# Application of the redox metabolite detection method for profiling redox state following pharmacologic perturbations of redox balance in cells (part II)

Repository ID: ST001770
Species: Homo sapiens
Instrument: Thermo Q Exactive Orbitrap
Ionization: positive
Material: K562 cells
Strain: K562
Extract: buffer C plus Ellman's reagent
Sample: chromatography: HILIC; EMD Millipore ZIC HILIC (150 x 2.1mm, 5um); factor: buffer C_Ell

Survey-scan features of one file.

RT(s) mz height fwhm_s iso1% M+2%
8 311.148 5.9e4 34 - -
10 193.002 5.7e5 61 9 -
10 186.952 3.1e5 65 - -
10 115.964 2.1e5 60 - -
10 156.990 1.4e5 58 - -
10 139.988 1.3e5 61 - -
10 232.911 1.1e5 52 - -
11 200.968 1.7e5 61 - -
11 345.886 4.8e4 7 - -
13 207.017 4.1e5 63 10 43
13 178.986 2.9e5 59 - -
13 74.080 2.0e5 7 - -
13 165.991 1.8e5 61 - -
13 266.197 5.3e4 25 - -
14 194.997 2.2e5 63 - -
14 181.923 5.0e4 45 - -
16 210.930 1.1e5 64 - -
16 478.388 5.2e4 18 - -
17 314.146 5.1e4 22 - -
20 222.950 1.6e5 54 - -
20 212.164 6.4e4 66 - -
20 212.106 5.9e4 24 - -
20 262.180 4.6e4 53 - -
22 74.105 9.3e4 9 - -
22 468.298 5.5e4 36 - -
22 416.372 5.3e4 18 - -
23 328.232 5.6e4 45 - -
23 216.979 4.6e4 52 - -
29 708.485 4.8e4 30 - -
31 493.407 4.8e4 33 - -
31 561.473 4.7e4 86 - -
32 516.389 4.8e4 12 - -
32 177.045 4.7e4 39 - -
35 149.013 6.0e4 52 - -
35 103.955 4.9e4 33 - -
37 144.982 4.6e5 82 - -
37 146.980 2.2e5 81 - -
37 376.059 5.1e4 14 - -
37 215.076 4.7e4 17 - -
40 74.106 5.8e4 41 - -
